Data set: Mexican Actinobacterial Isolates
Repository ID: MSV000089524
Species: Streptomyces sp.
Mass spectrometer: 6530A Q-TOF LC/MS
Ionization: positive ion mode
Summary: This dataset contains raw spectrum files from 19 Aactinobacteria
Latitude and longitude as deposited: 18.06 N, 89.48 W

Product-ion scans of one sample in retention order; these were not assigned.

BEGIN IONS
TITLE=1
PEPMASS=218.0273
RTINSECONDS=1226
190.035 100
96.956 46
185.071 28
119.154 19
END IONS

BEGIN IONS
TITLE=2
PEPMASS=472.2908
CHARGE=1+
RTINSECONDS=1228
216.121 100
123.117 94
258.169 74
159.068 62
84.081 40
81.072 22
145.051 20
144.056 17
131.084 16
101.024 16
217.126 14
227.128 14
201.107 9
259.237 5
202.814 4
END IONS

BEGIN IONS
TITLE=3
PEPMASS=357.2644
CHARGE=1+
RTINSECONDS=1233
147.115 100
151.109 65
145.098 46
121.095 38
153.123 33
71.049 20
139.107 18
109.100 13
121.061 4
END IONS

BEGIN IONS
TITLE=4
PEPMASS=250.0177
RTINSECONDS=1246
232.003 100
70.995 47
204.009 13
59.053 4
END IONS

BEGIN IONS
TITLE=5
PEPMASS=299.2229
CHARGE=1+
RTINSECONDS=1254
125.090 100
57.070 86
109.067 74
121.064 64
111.084 60
85.065 18
136.116 10
END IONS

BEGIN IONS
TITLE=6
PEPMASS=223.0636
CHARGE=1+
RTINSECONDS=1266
207.032 100
191.011 31
154.065 26
153.026 12
105.065 7
204.054 6
207.110 4
END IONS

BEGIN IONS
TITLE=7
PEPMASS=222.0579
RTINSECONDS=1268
204.048 100
144.066 57
53.042 55
161.130 53
85.011 29
203.182 24
137.135 18
58.074 17
204.175 15
204.811 7
END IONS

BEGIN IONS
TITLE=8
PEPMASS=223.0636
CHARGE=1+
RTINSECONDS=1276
207.031 100
190.996 15
208.012 7
205.058 6
END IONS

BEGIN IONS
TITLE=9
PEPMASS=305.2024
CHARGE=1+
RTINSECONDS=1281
305.199 100
105.073 16
110.079 16
119.083 9
201.138 7
203.033 2
END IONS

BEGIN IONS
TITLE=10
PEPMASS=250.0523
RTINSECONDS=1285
204.046 100
85.008 37
205.054 13
109.034 4
END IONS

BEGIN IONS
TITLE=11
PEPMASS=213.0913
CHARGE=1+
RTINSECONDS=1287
135.043 100
107.048 55
103.055 41
139.004 35
167.085 29
143.082 27
195.079 23
109.030 15
177.042 14
91.048 11
198.059 10
END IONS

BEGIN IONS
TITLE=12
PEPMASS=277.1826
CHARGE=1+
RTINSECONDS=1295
121.099 100
105.070 55
123.075 54
109.064 40
232.165 27
142.069 27
113.095 21
116.059 18
173.133 15
131.083 15
83.086 13
277.178 10
234.089 8
142.103 7
232.050 4
END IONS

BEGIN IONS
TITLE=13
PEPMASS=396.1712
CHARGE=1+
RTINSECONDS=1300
182.046 100
194.050 48
250.114 36
249.944 8
181.999 5
END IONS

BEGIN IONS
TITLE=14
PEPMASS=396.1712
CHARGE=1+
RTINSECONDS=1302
250.110 100
182.047 94
194.049 53
69.071 11
END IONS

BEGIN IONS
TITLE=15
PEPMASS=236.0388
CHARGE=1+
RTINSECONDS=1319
218.025 100
190.037 62
98.987 16
140.993 13
156.046 7
163.024 7
END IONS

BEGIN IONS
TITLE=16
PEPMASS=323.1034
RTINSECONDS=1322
263.074 100
71.084 42
234.784 22
291.072 16
209.099 11
END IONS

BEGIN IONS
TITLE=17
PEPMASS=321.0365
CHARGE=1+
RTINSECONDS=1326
219.992 100
275.025 95
73.010 74
321.035 58
101.003 20
119.148 16
175.033 12
221.156 6
220.755 6
END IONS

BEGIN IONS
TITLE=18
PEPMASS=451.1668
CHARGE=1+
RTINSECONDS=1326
175.020 100
125.095 73
171.096 49
313.126 42
157.008 39
227.120 21
147.019 20
416.184 19
157.084 18
398.214 5
END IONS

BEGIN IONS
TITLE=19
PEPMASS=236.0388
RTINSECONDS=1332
218.027 100
58.993 12
120.045 11
134.008 9
190.028 9
55.050 6
END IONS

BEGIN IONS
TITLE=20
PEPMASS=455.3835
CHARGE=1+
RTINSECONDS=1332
95.085 100
83.088 62
193.152 61
109.104 30
81.054 29
151.110 23
91.051 21
137.091 20
175.151 17
97.099 13
113.093 8
110.042 3
END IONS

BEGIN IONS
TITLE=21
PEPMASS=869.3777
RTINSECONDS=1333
98.985 100
355.238 28
285.242 26
145.043 20
173.014 14
95.082 12
71.083 9
81.035 8
155.007 8
335.070 6
261.031 6
END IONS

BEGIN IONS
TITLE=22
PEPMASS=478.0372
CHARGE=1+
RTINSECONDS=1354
335.002 100
325.006 35
107.087 25
164.021 25
328.834 16
250.171 7
164.062 5
END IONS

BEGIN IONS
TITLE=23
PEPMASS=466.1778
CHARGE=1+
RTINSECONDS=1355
393.084 100
272.054 45
337.032 43
151.018 26
243.127 23
306.076 11
151.052 4
192.223 4
END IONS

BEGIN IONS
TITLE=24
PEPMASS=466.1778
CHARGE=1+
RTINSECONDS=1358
393.081 100
143.096 45
337.020 41
83.050 26
163.014 23
227.051 18
180.032 15
246.047 9
57.071 8
404.240 7
446.085 5
END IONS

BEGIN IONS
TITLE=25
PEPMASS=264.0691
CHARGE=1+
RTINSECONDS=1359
246.056 100
218.022 38
218.059 35
109.008 27
99.025 19
121.027 12
127.016 8
92.046 8
246.275 6
264.069 6
122.031 4
217.947 3
END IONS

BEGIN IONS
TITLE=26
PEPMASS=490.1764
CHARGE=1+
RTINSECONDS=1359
260.990 100
337.024 97
393.086 80
147.117 30
57.068 29
163.013 21
449.141 11
110.978 9
221.047 8
83.046 5
181.021 4
77.039 4
359.216 3
END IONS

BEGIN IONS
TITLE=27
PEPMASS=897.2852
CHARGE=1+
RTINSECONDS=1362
393.084 100
337.028 74
163.012 23
175.013 17
734.827 8
393.754 7
163.062 4
END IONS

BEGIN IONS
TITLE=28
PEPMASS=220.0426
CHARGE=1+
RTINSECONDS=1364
220.044 100
177.098 48
190.037 16
134.056 14
149.089 8
75.920 7
END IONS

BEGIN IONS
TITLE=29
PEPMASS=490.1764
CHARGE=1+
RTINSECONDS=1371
337.026 100
393.088 75
260.989 58
57.070 45
163.013 39
239.043 14
147.113 14
189.159 14
81.033 12
149.020 11
338.099 6
441.174 4
349.792 4
END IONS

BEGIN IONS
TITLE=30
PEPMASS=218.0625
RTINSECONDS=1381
99.025 100
65.036 35
129.065 34
129.160 19
71.082 8
END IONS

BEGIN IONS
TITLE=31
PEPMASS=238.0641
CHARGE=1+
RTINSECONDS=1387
220.056 100
218.032 84
66.043 71
219.067 48
65.038 35
186.090 34
192.009 9
220.267 7
191.039 5
70.998 5
END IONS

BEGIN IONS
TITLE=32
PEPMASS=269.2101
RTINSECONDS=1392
57.032 100
57.071 64
163.109 59
209.063 25
END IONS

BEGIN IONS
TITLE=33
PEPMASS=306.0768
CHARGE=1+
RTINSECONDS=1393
263.052 100
121.029 56
288.055 48
END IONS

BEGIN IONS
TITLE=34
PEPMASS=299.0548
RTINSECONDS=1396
197.062 100
115.037 86
122.873 27
253.050 20
END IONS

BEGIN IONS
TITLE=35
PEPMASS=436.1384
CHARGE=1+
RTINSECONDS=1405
306.075 100
69.033 13
306.160 12
95.051 7
113.060 4
100.080 3
END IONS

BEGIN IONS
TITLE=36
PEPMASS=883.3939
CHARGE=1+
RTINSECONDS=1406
98.984 100
261.038 35
109.027 24
173.024 24
299.255 23
81.066 12
369.257 10
81.034 7
155.001 5
75.043 4
109.100 4
145.046 4
97.102 3
69.069 3
83.084 3
END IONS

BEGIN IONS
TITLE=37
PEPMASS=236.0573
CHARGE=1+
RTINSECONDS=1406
218.031 100
218.062 69
189.161 31
176.140 16
190.028 13
55.054 12
208.036 10
190.152 5
218.177 5
END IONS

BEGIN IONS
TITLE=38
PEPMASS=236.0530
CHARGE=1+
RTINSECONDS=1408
218.031 100
81.076 17
161.131 13
190.019 13
108.973 11
221.005 9
218.785 7
219.080 6
127.948 5
216.869 4
END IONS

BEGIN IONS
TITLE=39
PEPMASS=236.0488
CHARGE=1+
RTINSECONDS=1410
218.028 100
190.033 33
180.048 15
57.069 9
219.020 7
135.021 7
128.016 3
END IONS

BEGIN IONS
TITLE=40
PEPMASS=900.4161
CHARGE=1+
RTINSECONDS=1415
98.982 100
173.021 81
167.134 17
335.068 17
99.047 15
387.274 13
151.148 12
369.258 12
163.063 11
261.023 9
71.084 8
261.281 7
145.116 6
95.090 5
298.205 5
299.250 4
END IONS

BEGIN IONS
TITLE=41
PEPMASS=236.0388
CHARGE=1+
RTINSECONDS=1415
218.059 100
218.021 61
98.988 23
86.094 21
69.067 16
236.038 15
135.027 8
149.055 7
218.940 4
END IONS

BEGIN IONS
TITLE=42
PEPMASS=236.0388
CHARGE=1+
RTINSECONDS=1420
218.031 100
217.045 32
111.113 27
107.059 12
219.018 12
149.002 6
190.029 6
END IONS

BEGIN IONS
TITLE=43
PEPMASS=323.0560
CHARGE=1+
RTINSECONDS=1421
305.040 100
277.047 32
249.047 20
113.084 9
306.061 6
306.901 5
END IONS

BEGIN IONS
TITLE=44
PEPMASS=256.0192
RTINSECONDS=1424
238.007 100
85.013 94
153.014 36
131.044 27
153.087 18
69.064 9
151.045 9
196.016 7
81.066 7
152.017 4
END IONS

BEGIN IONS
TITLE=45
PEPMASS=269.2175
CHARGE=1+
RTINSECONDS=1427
209.075 100
93.065 61
95.086 38
107.084 38
83.085 32
67.051 29
109.104 22
133.104 22
147.112 15
137.135 11
203.176 9
147.146 7
84.112 3
END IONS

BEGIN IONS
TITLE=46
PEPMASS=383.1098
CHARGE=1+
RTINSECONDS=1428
219.059 100
234.080 82
204.048 78
101.062 36
85.010 29
202.113 24
220.069 8
201.103 7
149.028 6
219.774 4
220.836 3
174.057 3
END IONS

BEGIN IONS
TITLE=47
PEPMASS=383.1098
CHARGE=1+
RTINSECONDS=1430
219.058 100
204.047 44
234.078 32
178.021 10
85.008 10
235.092 9
175.085 7
89.004 7
201.094 6
101.056 4
202.105 4
146.063 4
58.996 3
73.067 3
85.050 3
END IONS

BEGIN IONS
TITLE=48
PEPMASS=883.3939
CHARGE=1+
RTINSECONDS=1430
98.984 100
299.253 52
173.014 37
95.084 34
155.009 33
57.068 25
261.038 23
369.262 18
75.041 18
109.099 16
71.082 15
243.026 15
81.033 14
109.025 11
541.279 11
124.999 10
335.074 10
243.221 8
END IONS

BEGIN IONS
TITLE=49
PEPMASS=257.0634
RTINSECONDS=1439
239.010 100
238.006 47
120.086 44
81.066 29
121.062 25
140.140 22
153.010 20
86.011 17
85.011 14
131.047 10
57.068 9
239.186 6
END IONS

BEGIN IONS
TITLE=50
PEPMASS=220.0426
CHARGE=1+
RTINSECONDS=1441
220.040 100
192.049 38
218.039 32
179.109 11
192.182 10
END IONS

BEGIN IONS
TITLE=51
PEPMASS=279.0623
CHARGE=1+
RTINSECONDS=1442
82.063 100
160.023 93
142.993 54
126.038 50
88.025 44
238.000 25
180.041 22
187.028 18
137.002 17
73.010 16
100.022 16
149.018 12
161.185 12
END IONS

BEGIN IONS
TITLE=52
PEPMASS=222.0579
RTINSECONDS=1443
161.096 100
204.057 30
177.164 12
120.057 6
END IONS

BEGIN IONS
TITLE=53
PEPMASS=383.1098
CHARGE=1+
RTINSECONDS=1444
219.053 100
204.049 56
174.056 31
101.008 22
235.095 22
192.044 20
218.105 17
85.010 16
234.082 14
175.085 9
205.125 5
101.041 5
201.004 4
205.149 4
222.051 3
END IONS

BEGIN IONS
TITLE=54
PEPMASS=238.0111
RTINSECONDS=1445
85.012 100
159.114 24
119.093 23
END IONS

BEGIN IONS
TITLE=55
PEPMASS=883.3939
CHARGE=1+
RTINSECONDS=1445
98.980 100
97.097 53
173.027 42
81.033 36
335.067 27
109.030 24
735.369 17
243.228 11
454.036 11
299.256 5
END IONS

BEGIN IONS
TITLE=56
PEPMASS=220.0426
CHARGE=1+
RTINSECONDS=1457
58.997 100
192.175 61
END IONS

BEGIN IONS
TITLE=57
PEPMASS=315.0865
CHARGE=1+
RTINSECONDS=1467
199.070 100
227.068 95
149.022 63
255.068 33
153.018 25
103.051 16
273.068 11
195.778 5
END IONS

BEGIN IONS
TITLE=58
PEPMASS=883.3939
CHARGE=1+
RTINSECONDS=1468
98.984 100
173.021 66
127.038 66
155.011 46
109.027 33
261.030 27
85.030 18
225.021 15
145.065 10
328.132 8
99.130 4
END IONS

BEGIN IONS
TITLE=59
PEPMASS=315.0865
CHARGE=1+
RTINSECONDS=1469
199.075 100
227.074 61
255.065 44
153.016 40
149.020 39
91.057 21
85.024 19
273.079 18
134.088 11
255.307 6
255.251 5
END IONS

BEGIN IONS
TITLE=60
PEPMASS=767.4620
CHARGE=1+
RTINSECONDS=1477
163.145 100
203.178 44
257.230 34
141.014 33
149.133 31
95.082 27
205.165 26
405.337 26
161.132 25
57.031 24
93.070 24
135.114 23
285.220 23
121.100 20
212.922 17
214.177 17
189.154 16
229.192 15
END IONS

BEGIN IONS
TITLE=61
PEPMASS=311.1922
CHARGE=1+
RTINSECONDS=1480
209.118 100
81.066 19
237.109 10
121.068 8
153.054 6
111.061 5
END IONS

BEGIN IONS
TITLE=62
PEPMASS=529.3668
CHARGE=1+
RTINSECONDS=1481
211.107 100
239.105 51
84.042 50
193.098 46
128.066 41
108.042 26
148.073 21
157.095 19
257.115 18
165.104 14
126.040 13
129.068 11
138.050 9
173.087 8
374.386 6
241.809 6
201.167 5
167.121 5
END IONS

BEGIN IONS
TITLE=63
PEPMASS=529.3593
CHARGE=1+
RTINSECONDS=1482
193.099 100
128.072 83
82.063 76
173.090 73
257.111 58
239.100 51
129.057 36
238.118 27
102.052 25
119.085 22
195.083 21
91.048 20
95.084 17
302.128 16
285.110 14
172.090 12
266.106 12
285.137 11
END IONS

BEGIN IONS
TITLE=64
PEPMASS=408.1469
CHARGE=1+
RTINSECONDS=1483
278.087 100
119.048 47
249.081 24
167.030 7
171.108 7
346.262 6
278.928 4
277.126 3
END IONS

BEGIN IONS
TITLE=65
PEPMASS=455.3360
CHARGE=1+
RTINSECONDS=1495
239.157 100
295.245 15
352.182 6
419.787 5
233.147 4
END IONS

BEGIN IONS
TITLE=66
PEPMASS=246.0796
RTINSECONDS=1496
246.079 100
198.067 58
204.039 28
81.071 27
190.028 20
165.017 18
137.124 12
109.864 12
186.097 9
202.110 4
END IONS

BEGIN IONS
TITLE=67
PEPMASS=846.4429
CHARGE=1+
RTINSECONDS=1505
119.085 100
135.082 54
111.044 12
77.042 7
83.052 7
107.086 7
129.049 7
99.046 5
57.030 4
171.108 4
147.058 4
343.208 3
END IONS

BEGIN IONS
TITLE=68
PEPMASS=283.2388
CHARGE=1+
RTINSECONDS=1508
121.096 100
95.083 100
109.098 79
81.073 38
185.151 33
203.178 31
266.210 27
57.078 18
111.080 17
137.131 17
79.052 16
175.143 16
223.163 15
163.142 13
123.122 11
177.150 10
END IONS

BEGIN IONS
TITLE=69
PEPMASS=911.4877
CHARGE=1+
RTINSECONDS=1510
217.192 100
381.315 73
95.081 42
251.179 35
109.104 32
207.003 28
439.364 25
187.146 23
261.038 17
229.202 15
235.204 14
81.069 11
464.460 8
203.090 8
119.088 4
137.145 4
END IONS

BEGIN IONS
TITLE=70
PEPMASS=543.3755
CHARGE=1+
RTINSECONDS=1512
239.102 100
128.067 99
173.092 91
211.108 80
193.097 58
165.108 41
257.109 37
82.066 32
284.127 25
191.103 20
176.070 19
130.046 18
126.052 17
285.105 14
163.141 13
84.043 13
129.060 12
251.036 11
END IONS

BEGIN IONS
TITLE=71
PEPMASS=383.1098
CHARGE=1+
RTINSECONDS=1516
192.041 100
178.033 78
85.011 76
190.050 63
172.043 42
219.171 26
98.065 26
238.024 24
204.047 22
112.021 18
59.059 15
219.049 14
250.057 12
247.233 12
59.072 11
251.979 9
219.215 8
192.842 8
END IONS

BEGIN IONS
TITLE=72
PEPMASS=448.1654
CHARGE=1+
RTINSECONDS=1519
162.031 100
83.047 70
336.026 36
175.113 29
147.115 29
392.103 27
259.993 25
235.084 25
133.065 20
312.143 19
227.043 13
375.068 13
319.006 9
89.021 9
57.067 7
152.072 7
151.032 6
117.061 6
END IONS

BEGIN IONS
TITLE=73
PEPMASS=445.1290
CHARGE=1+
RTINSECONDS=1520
204.049 100
219.056 99
75.027 69
130.084 52
116.068 46
234.074 42
178.036 36
85.010 24
98.061 21
81.054 14
194.084 14
128.068 13
91.023 13
147.038 8
109.100 7
204.927 6
321.119 6
131.090 4
END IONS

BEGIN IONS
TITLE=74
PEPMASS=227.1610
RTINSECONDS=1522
93.070 100
149.132 82
153.124 74
81.065 71
125.063 57
149.060 40
133.098 39
151.112 38
178.073 37
107.083 36
135.065 33
105.070 31
83.089 27
129.072 26
194.070 26
123.041 25
135.113 25
91.051 24
END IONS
